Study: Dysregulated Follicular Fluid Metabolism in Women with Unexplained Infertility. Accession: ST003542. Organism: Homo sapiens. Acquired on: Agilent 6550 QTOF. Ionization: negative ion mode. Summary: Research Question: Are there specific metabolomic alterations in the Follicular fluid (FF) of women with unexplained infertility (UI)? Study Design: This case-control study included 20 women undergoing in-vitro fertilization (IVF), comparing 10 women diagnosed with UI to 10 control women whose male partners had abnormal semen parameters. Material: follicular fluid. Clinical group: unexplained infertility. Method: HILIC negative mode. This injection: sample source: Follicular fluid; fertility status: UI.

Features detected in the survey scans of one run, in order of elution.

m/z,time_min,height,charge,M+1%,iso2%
386.995,12.62,9.2e2,-,-,-
370.012,12.62,6.9e2,-,-,-
220.775,12.62,6.7e2,-,-,-
457.016,12.62,6.0e2,-,-,-
305.176,12.62,4.3e2,-,-,-
182.811,12.62,3.9e2,-,-,-
340.205,12.62,3.8e2,-,-,-
371.907,12.62,3.6e2,-,-,-
336.997,12.66,1.3e3,-,-,-
326.991,12.66,1.1e3,-,-,-
176.012,12.66,1.0e3,-,-,-
177.039,12.66,9.9e2,-,-,-
177.000,12.66,9.8e2,-,-,-
567.249,12.66,8.9e2,-,-,-
285.041,12.66,7.1e2,-,-,-
461.022,12.66,4.8e2,-,-,-
294.997,12.67,1.1e3,-,-,-
379.005,12.67,8.5e2,-,-,-
282.041,12.67,7.6e2,-,-,-
347.224,12.67,6.5e2,-,-,-
109.029,12.67,5.3e2,-,-,-
464.302,12.67,4.2e2,-,-,-
595.290,12.67,3.2e2,-,-,-
268.998,12.69,1.3e3,-,-,-
258.998,12.69,1.2e3,-,-,-
222.997,12.69,1.2e3,-,-,-
278.998,12.69,1.1e3,-,-,-
364.999,12.69,9.4e2,-,-,-
397.010,12.69,8.7e2,-,-,-
687.193,12.69,7.2e2,-,-,-
419.002,12.69,6.9e2,-,-,-
222.843,12.69,5.6e2,-,-,-
253.826,12.69,5.4e2,-,-,-
296.996,12.71,1.3e3,-,-,-
174.829,12.71,1.3e3,-,-,-
460.291,12.71,1.1e3,-,-,-
312.227,12.71,1.1e3,-,-,-
415.016,12.71,1.0e3,-,-,-
163.897,12.71,5.5e2,-,-,-
461.014,12.71,5.1e2,-,-,-
170.014,12.71,4.8e2,-,-,-
276.091,12.71,4.6e2,-,-,-
186.874,12.71,4.1e2,-,-,-
196.996,12.75,1.3e3,-,-,-
132.900,12.75,6.8e2,-,-,-
445.015,12.75,6.8e2,-,-,-
439.006,12.75,6.1e2,-,-,-
254.046,12.75,6.1e2,-,-,-
264.726,12.75,6.0e2,-,-,-
493.013,12.75,4.6e2,-,-,-
115.038,12.75,4.5e2,-,-,-
297.001,12.79,1.3e3,-,-,-
433.013,12.79,9.1e2,-,-,-
177.016,12.79,8.9e2,-,-,-
413.011,12.79,7.5e2,-,-,-
431.007,12.79,7.4e2,-,-,-
180.841,12.79,5.7e2,-,-,-
170.017,12.79,4.4e2,-,-,-
157.010,12.79,4.3e2,-,-,-
156.992,12.79,4.2e2,-,-,-
213.784,12.79,3.4e2,-,-,-
457.031,12.79,3.2e2,-,-,-
331.002,12.83,1.2e3,-,-,-
313.003,12.83,1.2e3,-,-,-
206.990,12.83,1.1e3,-,-,-
238.992,12.83,1.1e3,-,-,-
259.003,12.83,9.6e2,-,-,-
375.005,12.83,9.1e2,-,-,-
385.002,12.83,8.7e2,-,-,-
387.001,12.83,8.0e2,-,-,-
157.085,12.83,7.4e2,-,-,-
223.098,12.83,5.7e2,-,-,-
222.763,12.83,5.3e2,-,-,-
501.018,12.83,3.3e2,-,-,-
270.983,12.85,1.3e3,-,-,-
194.990,12.85,1.3e3,-,-,-
202.994,12.85,1.3e3,-,-,-
384.995,12.85,1.1e3,-,-,-
343.000,12.85,1.0e3,-,-,-
313.237,12.85,6.4e2,-,-,-
137.891,12.85,5.2e2,-,-,-
619.291,12.85,4.5e2,-,-,-
261.816,12.85,4.5e2,-,-,-
445.067,12.85,4.3e2,-,-,-
303.764,12.85,3.1e2,-,-,-
288.995,12.86,1.3e3,-,-,-
301.001,12.86,1.3e3,-,-,-
228.991,12.86,1.3e3,-,-,-
347.002,12.86,1.2e3,-,-,-
235.097,12.86,1.1e3,-,-,-
173.002,12.86,1.1e3,-,-,-
326.995,12.86,1.1e3,-,-,-
449.008,12.86,6.2e2,-,-,-
448.304,12.86,5.6e2,-,-,-
179.842,12.86,4.7e2,-,-,-
535.401,12.86,4.1e2,-,-,-
234.000,12.86,4.1e2,-,-,-
299.773,12.86,3.2e2,-,-,-
352.996,12.90,9.0e2,-,-,-
421.012,12.90,8.3e2,-,-,-
262.087,12.90,6.3e2,-,-,-
318.001,12.90,4.7e2,-,-,-
461.297,12.90,4.1e2,-,-,-
334.995,12.92,1.3e3,-,-,-
330.998,12.92,1.2e3,-,-,-
262.728,12.92,1.2e3,-,-,-
243.755,12.92,7.7e2,-,-,-
178.844,12.92,6.0e2,-,-,-
463.011,12.92,5.9e2,-,-,-
481.011,12.92,5.4e2,-,-,-
161.042,12.92,5.4e2,-,-,-
393.301,12.92,5.0e2,-,-,-
177.902,12.92,4.7e2,-,-,-
154.002,12.92,4.0e2,-,-,-
224.762,12.92,3.6e2,-,-,-
383.004,12.96,1.1e3,-,-,-
176.043,12.96,8.5e2,-,-,-
144.995,12.96,7.3e2,-,-,-
635.059,12.96,6.9e2,-,-,-
195.007,12.96,5.8e2,-,-,-
413.204,12.96,4.8e2,-,-,-
389.077,12.96,3.8e2,-,-,-
261.812,12.96,3.7e2,-,-,-
619.287,12.96,3.6e2,-,-,-
180.814,12.98,1.3e3,-,-,-
262.996,12.98,1.2e3,-,-,-
326.030,12.98,1.2e3,-,-,-
383.011,12.98,1.2e3,-,-,-
358.996,12.98,1.0e3,-,-,-
354.998,12.98,9.7e2,-,-,-
312.225,12.98,8.8e2,-,-,-
304.680,12.98,7.9e2,-,-,-
689.191,12.98,7.4e2,-,-,-
165.895,12.98,5.9e2,-,-,-
320.000,12.98,4.9e2,-,-,-
137.888,12.98,3.7e2,-,-,-
464.305,12.98,3.5e2,-,-,-
366.999,13.01,1.2e3,-,-,-
212.998,13.01,1.2e3,-,-,-
336.991,13.01,1.0e3,-,-,-
369.167,13.01,1.0e3,-,-,-
283.264,13.01,9.1e2,-,-,-
113.024,13.01,8.8e2,-,-,-
212.000,13.01,8.6e2,-,-,-
101.024,13.01,6.7e2,-,-,-
302.682,13.01,5.9e2,-,-,-
157.087,13.01,5.7e2,-,-,-
108.021,13.01,4.6e2,-,-,-
178.016,13.01,4.0e2,-,-,-
368.162,13.03,1.0e3,-,-,-
165.017,13.03,8.7e2,-,-,-
258.819,13.03,6.3e2,-,-,-
461.014,13.03,5.7e2,-,-,-
392.291,13.03,4.1e2,-,-,-
481.354,13.05,1.2e3,1,31,-
257.005,13.05,9.9e2,-,-,-
159.027,13.05,7.7e2,-,-,-
419.009,13.05,7.3e2,-,-,-
127.002,13.05,7.1e2,-,-,-
135.006,13.05,6.6e2,-,-,-
239.760,13.05,6.1e2,-,-,-
404.998,13.05,6.1e2,-,-,-
303.768,13.05,4.7e2,-,-,-
215.783,13.05,3.2e2,-,-,-
188.997,13.06,1.2e3,-,-,-
126.904,13.06,7.7e2,-,-,-
196.105,13.06,7.5e2,-,-,-
256.735,13.06,7.3e2,-,-,-
327.183,13.06,5.0e2,-,-,-
477.008,13.06,4.9e2,-,-,-
329.094,13.06,4.4e2,-,-,-
445.069,13.06,4.3e2,-,-,-
151.001,13.08,1.3e3,-,-,-
374.086,13.08,1.0e3,-,-,-
295.023,13.08,7.1e2,-,-,-
431.006,13.08,7.0e2,-,-,-
445.011,13.08,6.6e2,-,-,-
109.026,13.08,5.1e2,-,-,-
186.873,13.08,4.2e2,-,-,-
182.824,13.10,9.9e2,-,-,-
435.081,13.10,7.6e2,-,-,-
437.011,13.10,6.6e2,-,-,-
110.958,13.10,6.6e2,-,-,-
222.765,13.10,6.1e2,-,-,-
429.016,13.10,6.0e2,-,-,-
161.003,13.10,6.0e2,-,-,-
254.048,13.10,5.9e2,-,-,-
453.007,13.10,4.3e2,-,-,-
347.007,13.11,1.1e3,-,-,-
238.996,13.11,8.5e2,-,-,-
137.025,13.11,7.8e2,-,-,-
408.999,13.11,7.1e2,-,-,-
184.822,13.11,6.4e2,-,-,-
128.009,13.11,5.7e2,-,-,-
491.375,13.11,4.9e2,-,-,-
271.224,13.11,4.8e2,-,-,-
340.205,13.11,3.3e2,-,-,-
248.031,13.11,3.3e2,-,-,-
207.048,13.11,3.1e2,-,-,-
206.989,13.15,1.3e3,-,-,-
412.081,13.15,5.8e2,-,-,-
255.989,13.15,4.0e2,-,-,-
318.996,13.17,1.3e3,-,-,-
167.020,13.17,1.3e3,-,-,-
270.982,13.17,1.1e3,-,-,-
407.003,13.17,8.8e2,-,-,-
326.986,13.17,8.7e2,-,-,-
180.811,13.17,8.6e2,-,-,-
139.003,13.17,8.0e2,-,-,-
208.786,13.17,5.7e2,-,-,-
179.840,13.17,3.8e2,-,-,-
280.996,13.19,1.2e3,-,-,-
243.006,13.19,1.1e3,-,-,-
279.000,13.19,1.0e3,-,-,-
206.789,13.19,8.8e2,-,-,-
137.892,13.19,7.6e2,-,-,-
375.001,13.19,7.1e2,-,-,-
223.134,13.19,6.9e2,-,-,-
241.757,13.20,1.1e3,-,-,-
363.006,13.20,1.1e3,-,-,-
339.005,13.20,9.8e2,-,-,-
374.082,13.20,9.1e2,-,-,-
285.039,13.20,6.8e2,-,-,-
537.416,13.20,6.7e2,-,-,-
264.727,13.20,5.5e2,-,-,-
451.013,13.20,4.5e2,-,-,-
177.903,13.20,4.3e2,-,-,-
120.990,13.22,1.1e3,-,-,-
329.000,13.22,9.2e2,-,-,-
255.233,13.22,9.2e2,-,-,-
391.021,13.22,7.4e2,-,-,-
146.025,13.22,7.3e2,-,-,-
435.086,13.22,6.7e2,-,-,-
403.015,13.22,6.7e2,-,-,-
306.677,13.22,6.2e2,-,-,-
317.996,13.22,4.2e2,-,-,-
251.039,13.22,4.0e2,-,-,-
177.016,13.24,1.3e3,-,-,-
302.995,13.24,1.1e3,-,-,-
313.002,13.24,8.5e2,-,-,-
279.233,13.24,7.2e2,-,-,-
497.277,13.24,6.4e2,-,-,-
165.019,13.24,6.4e2,-,-,-
465.014,13.24,5.7e2,-,-,-
495.011,13.24,3.6e2,-,-,-
294.991,13.25,1.1e3,-,-,-
326.025,13.25,8.3e2,-,-,-
220.774,13.25,6.8e2,-,-,-
635.056,13.25,6.6e2,-,-,-
204.791,13.25,6.2e2,-,-,-
257.067,13.25,5.6e2,-,-,-
161.044,13.25,5.4e2,-,-,-
118.029,13.29,1.3e3,-,-,-
200.998,13.29,1.1e3,-,-,-
363.002,13.29,1.0e3,-,-,-
176.045,13.29,7.0e2,-,-,-
156.993,13.29,5.1e2,-,-,-
558.334,13.29,4.3e2,-,-,-
477.019,13.29,3.9e2,-,-,-
194.906,13.31,1.2e3,-,-,-
336.992,13.31,1.2e3,-,-,-
190.051,13.31,9.7e2,-,-,-
189.001,13.31,9.1e2,-,-,-
167.836,13.31,9.1e2,-,-,-
405.005,13.31,6.4e2,-,-,-
380.998,13.34,8.3e2,-,-,-
481.016,13.34,3.7e2,-,-,-
181.838,13.34,3.6e2,-,-,-
316.995,13.36,1.2e3,-,-,-
184.876,13.36,1.2e3,-,-,-
317.025,13.36,1.0e3,-,-,-
296.994,13.36,9.9e2,-,-,-
569.365,13.36,8.8e2,-,-,-
371.001,13.36,7.5e2,-,-,-
220.846,13.36,7.0e2,-,-,-
249.977,13.36,4.9e2,-,-,-
313.170,13.36,4.7e2,-,-,-
261.814,13.36,4.6e2,-,-,-
148.986,13.36,4.2e2,-,-,-
465.022,13.36,4.1e2,-,-,-
449.064,13.36,4.0e2,-,-,-
336.997,13.38,1.2e3,-,-,-
304.994,13.38,1.0e3,-,-,-
272.992,13.38,1.0e3,-,-,-
266.987,13.38,9.6e2,-,-,-
261.089,13.38,6.8e2,-,-,-
429.011,13.38,6.7e2,-,-,-
222.842,13.38,5.4e2,-,-,-
248.045,13.38,4.7e2,-,-,-
619.292,13.38,4.5e2,-,-,-
135.972,13.38,4.0e2,-,-,-
215.782,13.38,3.7e2,-,-,-
375.090,13.38,3.2e2,-,-,-
233.004,13.39,1.2e3,-,-,-
213.000,13.39,1.1e3,-,-,-
326.999,13.39,9.8e2,-,-,-
345.008,13.39,9.7e2,-,-,-
144.990,13.39,8.3e2,-,-,-
366.995,13.39,8.2e2,-,-,-
301.770,13.39,7.7e2,-,-,-
109.029,13.39,5.9e2,-,-,-
273.036,13.39,5.3e2,-,-,-
335.930,13.39,3.9e2,-,-,-
284.995,13.41,1.3e3,-,-,-
302.990,13.41,1.2e3,-,-,-
295.000,13.41,1.1e3,-,-,-
330.998,13.41,9.7e2,-,-,-
224.997,13.41,8.7e2,-,-,-
262.726,13.41,7.7e2,-,-,-
433.070,13.41,7.6e2,-,-,-
423.005,13.41,6.4e2,-,-,-
256.822,13.41,6.2e2,-,-,-
385.165,13.41,5.3e2,-,-,-
180.842,13.41,5.2e2,-,-,-
461.324,13.41,3.9e2,-,-,-
493.024,13.41,3.9e2,-,-,-
260.996,13.43,1.3e3,-,-,-
272.999,13.43,1.2e3,-,-,-
188.998,13.43,9.2e2,-,-,-
229.011,13.43,8.2e2,-,-,-
282.041,13.43,7.4e2,-,-,-
223.130,13.43,7.0e2,-,-,-
159.029,13.43,6.4e2,-,-,-
431.008,13.43,6.1e2,-,-,-
422.996,13.43,5.0e2,-,-,-
425.022,13.43,4.9e2,-,-,-
459.010,13.43,4.2e2,-,-,-
362.999,13.44,8.2e2,-,-,-
384.998,13.44,7.4e2,-,-,-
371.016,13.44,7.0e2,-,-,-
489.027,13.44,4.8e2,-,-,-
409.029,13.44,4.5e2,-,-,-
299.772,13.44,3.9e2,-,-,-
310.996,13.46,1.2e3,-,-,-
242.991,13.46,1.1e3,-,-,-
286.993,13.46,1.1e3,-,-,-
322.999,13.46,1.0e3,-,-,-
161.004,13.46,6.1e2,-,-,-
427.003,13.48,6.8e2,-,-,-
115.002,13.48,6.7e2,-,-,-
178.844,13.48,5.9e2,-,-,-
146.061,13.48,4.2e2,-,-,-
483.009,13.48,3.7e2,-,-,-
297.000,13.49,1.1e3,-,-,-
199.002,13.49,9.2e2,-,-,-
635.059,13.49,8.5e2,1,42,-
389.038,13.49,7.0e2,-,-,-
122.024,13.49,5.2e2,-,-,-
234.990,13.53,9.6e2,-,-,-
339.007,13.53,8.1e2,-,-,-
419.006,13.53,7.7e2,-,-,-
259.001,13.53,7.5e2,-,-,-
370.177,13.53,7.1e2,-,-,-
115.040,13.53,6.2e2,-,-,-
465.012,13.53,5.8e2,-,-,-
261.812,13.53,5.4e2,-,-,-
198.809,13.53,5.2e2,-,-,-
449.008,13.53,5.2e2,-,-,-
490.965,13.53,4.7e2,-,-,-
350.081,13.53,3.8e2,-,-,-
369.003,13.57,1.3e3,-,-,-
294.990,13.57,9.9e2,-,-,-
202.996,13.57,9.4e2,-,-,-
379.003,13.57,8.7e2,-,-,-
184.999,13.57,7.1e2,-,-,-
139.002,13.57,7.0e2,-,-,-
413.202,13.57,4.9e2,-,-,-
156.990,13.57,4.8e2,-,-,-
177.902,13.57,4.5e2,-,-,-
226.998,13.59,1.1e3,-,-,-
448.061,13.59,8.3e2,-,-,-
336.998,13.59,8.0e2,-,-,-
246.054,13.59,6.0e2,-,-,-
300.990,13.62,1.3e3,-,-,-
228.992,13.62,1.2e3,-,-,-
399.006,13.62,9.6e2,-,-,-
157.862,13.62,8.7e2,-,-,-
258.980,13.62,8.0e2,-,-,-
361.006,13.62,7.6e2,-,-,-
190.015,13.62,7.3e2,-,-,-
397.014,13.62,6.5e2,-,-,-
405.003,13.62,6.2e2,-,-,-
461.328,13.62,4.6e2,-,-,-
373.904,13.62,3.7e2,-,-,-
453.002,13.62,3.6e2,-,-,-
164.998,13.64,1.1e3,-,-,-
332.996,13.64,1.0e3,-,-,-
272.993,13.64,9.5e2,-,-,-
276.991,13.64,9.3e2,-,-,-
153.019,13.64,8.0e2,-,-,-
340.992,13.64,7.4e2,-,-,-
254.044,13.64,6.9e2,-,-,-
387.006,13.64,6.6e2,-,-,-
409.001,13.64,5.2e2,-,-,-
298.997,13.66,1.1e3,-,-,-
144.038,13.66,9.8e2,-,-,-
306.994,13.66,9.7e2,-,-,-
304.989,13.66,9.6e2,-,-,-
278.991,13.66,9.6e2,-,-,-
236.993,13.66,9.3e2,-,-,-
